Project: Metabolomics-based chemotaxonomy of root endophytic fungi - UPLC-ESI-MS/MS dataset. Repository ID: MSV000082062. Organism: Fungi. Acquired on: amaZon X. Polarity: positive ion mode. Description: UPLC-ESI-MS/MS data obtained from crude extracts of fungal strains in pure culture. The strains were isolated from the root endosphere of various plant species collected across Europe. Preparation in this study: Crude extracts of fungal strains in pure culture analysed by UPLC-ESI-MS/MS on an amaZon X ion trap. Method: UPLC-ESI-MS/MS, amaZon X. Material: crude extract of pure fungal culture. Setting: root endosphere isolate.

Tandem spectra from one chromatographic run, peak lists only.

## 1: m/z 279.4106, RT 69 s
<pre>
264.054|100
157.063|47
208.084|44
171.052|22
265.066|18
209.097|15
261.133|14
170.117|14
135.073|13
260.063|11
145.086|11
177.078|10
121.151|9
245.189|8
204.932|8
221.138|8
192.005|8
163.111|7
172.031|7
263.219|7
236.205|7
159.899|7
258.923|7
149.194|7
133.027|6
262.112|6
187.161|6
158.018|6
</pre>

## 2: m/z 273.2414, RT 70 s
<pre>
144.046|100
256.083|41
255.104|32
142.991|8
245.098|7
158.981|5
199.039|5
144.980|5
187.121|5
175.022|4
253.095|4
257.126|3
227.125|3
212.998|2
228.211|2
</pre>

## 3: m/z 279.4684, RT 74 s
<pre>
264.003|100
157.072|77
208.067|73
171.119|41
170.110|29
177.059|26
149.123|25
173.030|16
121.105|15
261.084|15
220.103|15
191.115|15
234.013|14
236.027|13
263.165|13
163.140|13
208.885|12
253.741|11
223.144|10
264.992|10
145.110|9
137.068|9
172.014|9
158.076|9
181.047|8
135.111|8
131.094|8
262.017|8
</pre>

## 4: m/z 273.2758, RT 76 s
<pre>
144.042|100
255.100|31
256.049|27
242.027|15
143.020|14
245.074|7
145.064|5
257.092|4
159.056|4
227.009|4
161.043|4
256.252|3
175.043|3
227.896|3
187.193|3
252.931|3
236.022|2
199.055|2
258.136|2
</pre>

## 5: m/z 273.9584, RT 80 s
<pre>
241.998|100
144.083|65
255.067|24
256.072|23
145.066|6
245.107|4
143.131|4
161.070|3
</pre>

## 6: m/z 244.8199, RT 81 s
<pre>
120.084|100
186.154|82
217.028|61
123.095|31
144.033|14
187.156|13
214.994|13
199.042|12
175.086|12
159.115|9
226.074|9
188.950|9
224.940|9
103.125|8
131.026|8
183.030|7
157.147|7
156.022|6
227.154|5
147.053|5
145.148|4
203.162|3
227.930|3
161.019|3
163.116|3
183.219|3
211.057|2
</pre>

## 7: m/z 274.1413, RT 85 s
<pre>
242.010|100
144.045|42
256.037|29
255.053|8
243.029|8
145.050|4
143.006|3
</pre>

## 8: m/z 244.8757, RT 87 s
<pre>
186.165|100
217.087|80
120.055|72
187.139|27
215.076|22
102.117|21
199.087|14
123.103|10
189.065|10
201.022|9
175.081|7
226.232|7
150.990|7
161.142|6
144.083|6
172.128|6
117.835|6
225.005|6
194.834|5
211.056|5
143.075|5
152.957|5
151.153|5
107.084|5
131.093|5
125.113|4
227.959|4
207.053|4
</pre>

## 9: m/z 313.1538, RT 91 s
<pre>
283.117|100
275.115|89
109.107|51
172.164|50
257.268|45
251.804|38
117.134|38
101.083|33
133.070|31
293.998|31
255.792|30
280.081|26
195.016|24
107.147|24
295.235|24
135.037|23
214.866|23
239.034|22
165.084|22
296.275|22
149.182|22
138.971|21
285.240|20
234.993|20
248.868|19
226.021|18
289.274|18
250.088|17
</pre>

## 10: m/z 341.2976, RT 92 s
<pre>
324.056|100
322.223|85
247.128|83
309.167|80
323.036|56
235.834|55
305.134|53
125.155|46
314.084|45
282.227|41
285.054|39
329.076|39
312.111|38
135.063|36
280.013|33
294.855|31
323.834|31
303.785|30
320.767|29
201.959|29
111.107|29
302.147|29
325.073|29
174.115|28
337.209|28
296.289|28
243.088|27
285.349|26
</pre>

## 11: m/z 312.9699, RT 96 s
<pre>
109.102|100
133.033|82
165.079|77
295.097|72
293.185|57
257.135|56
237.165|54
253.923|39
236.084|38
123.128|36
263.991|36
296.050|36
137.161|35
275.085|34
276.153|34
293.884|33
280.126|32
285.309|30
191.103|30
219.190|28
197.053|27
255.306|26
183.897|26
296.956|26
230.897|24
284.149|24
233.037|23
294.192|22
</pre>

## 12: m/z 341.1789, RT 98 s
<pre>
323.206|100
113.048|82
296.062|74
321.134|68
322.360|59
265.195|56
294.774|55
280.959|52
314.180|47
325.081|42
339.248|42
219.084|41
186.928|40
271.116|39
305.176|39
278.866|37
312.266|37
281.217|36
212.911|35
279.150|35
117.048|34
279.969|33
285.222|32
304.331|32
161.056|31
264.991|31
269.053|29
191.241|29
</pre>

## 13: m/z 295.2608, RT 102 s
<pre>
252.035|100
218.048|29
253.039|23
263.041|21
248.107|20
277.200|18
234.990|16
217.049|16
184.106|14
209.204|14
275.992|11
292.264|10
251.098|10
147.053|9
157.189|9
236.084|9
165.084|9
253.928|9
208.022|8
275.091|8
226.053|8
265.115|7
225.085|7
171.036|7
143.081|7
233.022|7
282.021|6
261.272|6
</pre>

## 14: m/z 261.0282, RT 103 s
<pre>
242.057|100
136.123|73
231.070|57
215.011|55
233.077|55
175.967|51
235.760|49
241.177|47
231.898|46
258.930|45
105.053|44
143.976|39
216.991|36
171.084|32
236.786|30
212.241|30
147.008|30
245.147|29
243.852|26
205.178|25
237.087|25
243.021|24
106.990|24
216.151|24
135.110|23
224.959|23
191.084|19
201.028|18
</pre>

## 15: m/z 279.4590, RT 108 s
<pre>
264.048|100
157.064|82
171.074|52
208.020|36
261.042|25
170.030|23
177.098|17
209.054|14
172.109|13
149.022|13
121.071|13
220.057|12
265.071|12
173.027|11
158.162|11
237.032|9
260.080|8
221.065|8
151.048|7
135.046|7
236.009|6
109.029|6
191.968|6
163.054|6
167.017|5
123.078|5
137.070|5
243.161|5
</pre>

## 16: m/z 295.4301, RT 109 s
<pre>
252.002|100
277.104|27
278.083|22
264.057|20
263.111|19
252.988|14
255.853|14
109.114|13
282.179|12
266.834|12
195.084|11
196.240|11
217.085|10
120.104|10
166.944|10
223.897|10
151.133|9
176.925|9
192.966|9
253.779|8
237.116|7
259.106|7
247.866|7
246.960|7
235.061|6
253.933|6
143.010|6
131.115|6
</pre>

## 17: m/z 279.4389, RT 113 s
<pre>
263.999|100
157.074|77
208.031|60
170.022|58
171.038|45
265.046|24
190.996|22
121.134|22
205.064|22
219.056|21
235.939|20
261.188|19
260.019|18
169.102|16
245.163|16
163.134|14
167.079|14
189.204|11
109.108|11
158.130|11
126.059|11
233.974|11
219.966|10
178.053|9
187.030|9
181.015|8
209.129|8
145.029|8
</pre>

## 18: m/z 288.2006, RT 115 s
<pre>
269.121|100
271.150|27
274.307|25
201.043|21
187.022|19
251.053|18
283.995|17
200.147|17
243.036|16
184.116|15
162.022|14
228.103|14
210.064|14
176.993|14
265.897|13
148.084|12
258.073|11
106.084|11
185.209|10
229.053|10
269.980|10
203.115|10
246.013|9
231.145|9
226.967|9
209.022|9
270.216|9
242.070|8
</pre>

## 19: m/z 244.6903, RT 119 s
<pre>
186.238|100
217.073|50
120.157|32
215.116|18
199.091|11
123.057|10
226.976|8
173.084|8
223.174|6
144.006|5
225.977|5
195.022|5
214.903|5
187.090|5
225.153|5
228.239|5
184.093|5
227.988|4
109.071|4
128.012|4
113.116|3
158.116|3
219.792|3
195.250|3
157.084|3
188.053|3
197.044|3
126.990|2
</pre>

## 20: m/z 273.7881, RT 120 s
<pre>
144.059|100
256.070|31
255.106|29
143.036|16
241.999|8
227.941|8
145.042|7
257.242|5
256.214|3
161.036|2
227.157|2
159.074|2
</pre>

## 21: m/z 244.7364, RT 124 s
<pre>
186.201|100
120.060|72
102.109|64
123.104|52
217.122|45
215.072|25
201.979|16
173.117|14
187.211|13
222.871|12
181.116|11
199.081|10
229.081|9
144.081|9
131.044|8
225.952|7
225.248|6
226.778|5
172.052|5
228.022|5
215.999|5
167.022|5
107.073|4
242.959|4
133.174|4
189.084|4
144.959|4
171.058|4
</pre>

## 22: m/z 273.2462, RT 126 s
<pre>
144.069|100
256.069|39
255.130|30
143.070|25
145.057|9
227.846|5
227.081|3
217.023|3
241.109|2
245.010|2
253.077|2
</pre>

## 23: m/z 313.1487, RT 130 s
<pre>
293.016|100
135.094|89
237.118|78
287.053|63
253.067|62
253.932|56
257.246|48
212.134|44
269.784|44
270.887|43
121.124|42
111.144|42
293.215|38
238.950|30
151.112|29
248.209|29
204.959|28
162.921|27
295.047|26
296.270|25
219.272|23
238.229|23
171.990|22
301.305|22
220.116|22
168.053|21
296.961|20
133.042|20
</pre>

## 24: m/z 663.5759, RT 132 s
<pre>
607.317|100
551.262|75
552.277|47
608.211|26
496.198|23
495.241|22
644.842|9
608.338|9
599.953|9
619.054|7
551.567|6
546.741|6
569.959|6
618.011|6
641.167|6
537.334|6
602.017|5
609.369|5
567.367|5
626.737|5
603.835|4
564.043|4
631.866|4
648.980|4
550.649|4
625.855|4
646.113|4
661.585|4
</pre>

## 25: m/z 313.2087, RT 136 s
<pre>
295.151|100
103.034|79
253.928|72
237.196|62
292.990|58
292.242|56
213.121|55
215.928|54
283.053|45
294.709|43
293.966|40
137.183|40
294.117|37
257.137|36
138.113|36
177.107|36
111.077|33
135.105|33
288.875|33
147.064|32
187.022|32
239.041|32
311.272|31
167.084|27
176.844|27
102.097|27
251.908|25
221.124|25
</pre>

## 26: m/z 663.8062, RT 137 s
<pre>
607.307|100
551.300|89
552.240|51
608.331|26
495.312|13
496.270|12
607.495|9
571.253|9
553.188|7
647.055|6
440.241|6
615.860|6
657.190|5
497.167|5
599.018|5
603.932|5
619.086|5
632.428|4
600.915|4
627.927|4
617.855|4
553.376|3
566.147|3
572.022|3
330.211|3
609.525|3
648.522|3
643.332|3
</pre>

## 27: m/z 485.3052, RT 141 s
<pre>
302.226|100
467.768|27
303.157|25
184.171|18
407.460|18
384.834|14
439.778|14
447.860|13
374.053|13
467.235|13
438.023|12
480.209|12
466.031|12
392.784|12
442.178|12
482.110|12
440.680|11
430.491|11
466.429|11
426.970|11
468.688|10
470.406|10
440.056|10
409.460|9
423.978|9
462.898|9
403.116|9
344.334|9
</pre>

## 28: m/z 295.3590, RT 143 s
<pre>
252.019|100
278.032|42
264.126|41
277.096|28
249.926|16
276.010|16
137.071|13
253.115|13
189.098|11
193.002|9
278.281|9
293.213|9
263.213|8
265.996|8
157.206|7
267.149|7
266.869|7
235.973|7
246.082|7
252.911|7
254.020|7
109.146|7
217.178|7
290.803|6
218.928|6
203.052|6
175.059|5
151.114|5
</pre>

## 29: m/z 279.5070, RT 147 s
<pre>
264.068|100
157.067|58
208.072|53
171.079|44
247.978|41
261.128|33
194.063|15
245.204|15
235.994|15
107.136|15
191.133|14
167.047|14
265.106|14
149.047|13
131.101|13
260.066|12
150.106|11
170.066|11
177.035|10
263.241|9
163.053|9
165.175|9
172.110|8
168.978|8
234.099|8
221.996|8
201.089|7
113.136|7
</pre>

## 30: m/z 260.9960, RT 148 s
<pre>
243.055|100
233.129|82
136.073|58
215.122|43
145.123|38
241.111|38
203.064|33
241.959|30
231.090|25
225.097|25
143.044|23
201.097|21
120.053|21
187.053|19
144.101|17
217.057|17
135.022|14
147.027|14
248.866|13
236.928|13
201.803|12
155.001|12
140.040|11
235.753|10
200.015|10
185.115|9
250.741|9
219.772|9
</pre>

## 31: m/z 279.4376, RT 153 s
<pre>
264.071|100
157.034|71
208.138|54
171.073|43
149.100|34
170.108|24
248.046|22
177.098|19
151.053|16
135.034|12
145.096|12
166.991|11
194.036|11
261.131|11
171.954|10
264.988|10
243.018|10
169.026|10
263.199|9
218.043|9
107.035|9
219.140|9
209.070|8
245.130|8
231.866|8
248.979|8
204.998|8
109.041|7
</pre>

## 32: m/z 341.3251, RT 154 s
<pre>
282.208|100
323.992|61
322.389|48
333.897|42
322.127|39
283.141|37
295.772|35
323.191|31
305.144|31
177.082|30
298.818|29
265.236|27
103.086|26
267.053|25
247.210|24
109.105|24
150.084|23
325.944|23
237.241|22
139.116|22
297.335|21
325.227|21
133.040|20
312.807|19
253.115|19
297.022|19
314.147|17
243.238|17
</pre>

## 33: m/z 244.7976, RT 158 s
<pre>
120.100|100
217.125|97
186.188|86
225.051|22
187.125|19
199.029|18
215.139|18
161.020|12
201.049|9
228.084|9
144.077|8
200.081|7
202.053|7
196.960|7
226.750|6
227.003|6
103.044|6
126.116|6
209.182|5
185.012|5
144.963|5
207.084|5
221.921|5
208.897|4
183.209|4
222.897|4
173.030|4
225.987|4
</pre>

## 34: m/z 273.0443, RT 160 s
<pre>
144.057|100
256.111|33
255.117|26
143.039|24
227.916|7
236.124|3
161.026|3
188.967|2
209.128|2
244.957|2
117.032|2
212.980|2
</pre>

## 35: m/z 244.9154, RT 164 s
<pre>
217.103|100
186.232|73
120.112|55
225.183|23
227.157|20
201.010|19
228.060|16
215.158|14
172.125|13
128.051|12
102.074|12
131.000|11
188.190|10
173.032|10
200.045|9
187.086|8
199.054|7
216.084|6
223.101|6
143.973|6
143.151|6
197.058|5
226.153|5
201.859|5
179.026|4
163.209|4
187.959|3
149.178|3
</pre>

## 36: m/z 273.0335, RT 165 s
<pre>
144.072|100
256.138|30
143.039|28
255.092|27
253.091|5
227.932|5
245.088|4
227.103|4
213.108|3
234.948|3
257.088|2
243.959|2
254.269|2
</pre>

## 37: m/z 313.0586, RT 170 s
<pre>
292.952|100
295.079|100
269.147|72
238.236|70
297.050|66
237.151|61
294.157|60
153.116|51
135.053|46
254.024|46
123.091|44
151.132|43
133.071|42
255.169|36
111.147|36
251.965|36
225.044|34
257.271|34
109.125|31
176.937|31
289.116|30
172.187|30
247.952|30
284.024|30
134.145|29
309.772|28
199.063|28
293.208|27
</pre>

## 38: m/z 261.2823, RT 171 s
<pre>
243.145|100
215.152|91
233.156|90
136.098|85
219.002|82
217.092|80
175.081|47
232.043|46
147.086|46
212.991|40
173.020|39
225.090|39
241.885|36
242.742|36
161.134|30
205.108|28
231.171|25
241.062|25
244.106|22
202.022|21
144.097|20
187.050|19
216.019|19
199.100|18
234.131|16
190.055|16
148.928|15
181.085|15
</pre>

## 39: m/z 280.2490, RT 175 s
<pre>
208.085|100
187.063|65
205.038|58
177.068|41
202.052|41
161.088|27
179.074|25
248.001|23
176.084|19
178.104|17
163.096|17
159.098|17
220.016|15
186.094|14
231.035|13
206.044|12
191.031|11
249.036|10
209.063|10
188.069|10
204.082|9
145.034|9
151.087|9
131.127|8
192.076|8
135.138|8
262.029|8
203.069|8
</pre>

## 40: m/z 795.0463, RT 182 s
<pre>
547.997|100
529.995|21
548.992|20
519.996|11
502.055|9
546.045|6
531.041|6
505.025|4
503.075|4
632.899|4
438.033|3
490.975|3
451.038|3
569.933|3
462.066|2
571.218|2
568.411|2
</pre>

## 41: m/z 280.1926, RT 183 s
<pre>
208.063|100
187.032|64
205.043|50
202.081|42
161.079|31
177.057|28
179.031|24
176.084|20
220.052|20
178.065|19
248.029|18
163.029|17
186.074|17
159.073|17
249.056|12
209.021|10
261.992|9
133.103|8
174.073|8
145.018|8
169.093|8
191.082|8
158.122|7
188.045|7
164.047|7
206.120|7
192.044|7
204.035|7
</pre>

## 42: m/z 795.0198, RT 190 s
<pre>
547.999|100
530.026|15
548.992|12
546.099|10
520.013|9
502.014|6
505.066|4
451.041|4
547.160|4
487.101|3
632.980|3
503.073|3
478.018|3
519.040|3
438.149|2
567.075|2
479.073|2
569.638|2
632.745|2
</pre>

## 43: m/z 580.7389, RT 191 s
<pre>
302.039|100
303.032|19
546.011|17
271.946|11
549.964|8
548.975|8
548.049|7
547.063|7
335.021|7
300.006|7
488.834|6
563.002|6
535.919|5
517.060|5
524.992|5
561.791|4
561.041|4
535.036|4
436.030|4
516.039|4
482.369|4
535.456|4
572.718|3
550.236|3
485.145|3
511.866|3
540.491|3
565.832|3
</pre>

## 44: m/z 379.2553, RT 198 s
<pre>
361.067|100
333.998|99
267.917|82
291.029|76
319.988|74
362.170|72
305.008|71
346.901|70
334.965|60
359.907|51
301.225|51
268.085|49
316.095|43
368.085|40
361.245|40
348.093|37
351.116|36
255.977|35
317.965|35
116.130|33
364.958|31
363.078|30
337.024|29
368.931|28
358.314|27
261.009|26
248.110|25
302.803|25
</pre>

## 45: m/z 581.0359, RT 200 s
<pre>
301.994|100
563.084|56
302.870|44
562.879|43
549.902|36
545.993|36
534.811|35
537.167|33
303.094|33
439.368|31
550.553|30
523.038|29
495.959|29
561.902|28
481.491|26
515.366|26
562.341|25
272.094|25
383.928|24
436.172|24
221.022|23
411.991|23
535.768|23
525.085|21
537.879|21
299.147|20
543.085|20
497.021|20
</pre>

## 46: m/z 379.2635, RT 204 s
<pre>
342.040|100
359.044|70
319.150|67
316.036|58
362.014|52
345.054|44
340.364|33
364.101|33
360.962|32
320.036|32
332.910|31
189.991|31
334.157|27
354.202|26
365.164|25
356.180|24
227.156|22
214.084|22
314.319|21
262.209|21
357.654|21
364.775|21
207.178|20
107.100|19
372.960|19
204.897|18
361.162|17
213.009|17
</pre>

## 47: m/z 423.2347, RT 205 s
<pre>
405.105|100
379.139|62
404.161|56
387.092|46
358.894|36
419.509|33
359.073|31
407.110|28
400.754|28
318.079|26
393.189|25
382.871|25
376.084|24
380.203|24
385.976|23
379.873|23
311.161|23
277.985|22
367.097|20
406.047|20
345.025|20
375.881|19
335.168|19
312.867|19
390.055|19
350.149|18
380.011|18
418.697|18
</pre>

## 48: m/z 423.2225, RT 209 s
<pre>
404.204|100
379.083|85
399.098|66
405.124|59
406.130|58
409.151|58
399.917|54
377.135|49
418.084|38
370.080|38
350.192|37
419.070|36
311.107|36
327.991|35
371.095|34
249.122|34
380.875|33
402.820|33
365.990|31
256.931|31
357.925|30
268.974|30
400.320|29
382.397|29
260.899|28
345.013|28
319.913|27
348.772|26
</pre>

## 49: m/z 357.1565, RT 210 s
<pre>
133.061|100
145.050|69
269.099|39
251.138|39
207.071|36
189.064|35
313.108|32
339.116|29
177.112|25
151.138|22
195.096|21
340.059|19
163.021|19
337.095|16
327.066|15
338.095|13
239.133|13
342.947|11
134.073|11
127.131|10
352.272|9
146.048|9
198.962|9
171.094|8
283.115|8
311.085|7
156.178|7
321.059|7
</pre>

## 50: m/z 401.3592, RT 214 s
<pre>
133.065|100
145.067|52
251.101|46
313.160|44
357.172|33
177.058|26
295.119|25
207.077|25
189.101|21
195.086|20
163.093|16
239.092|14
339.200|10
383.230|10
171.036|10
215.049|8
299.155|8
147.047|7
269.083|6
283.052|6
233.169|5
196.036|5
362.772|5
358.114|4
259.149|4
220.938|4
225.134|4
134.141|3
</pre>

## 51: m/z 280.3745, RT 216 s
<pre>
208.096|100
179.069|87
187.075|68
205.094|60
177.038|60
264.040|52
202.061|45
161.029|34
157.051|33
159.085|32
171.070|30
178.094|29
191.044|25
261.085|20
209.057|17
163.061|17
133.007|15
249.013|15
220.027|15
176.066|14
170.021|13
121.065|13
151.114|13
157.979|12
188.017|12
163.984|12
174.032|12
261.925|12
</pre>
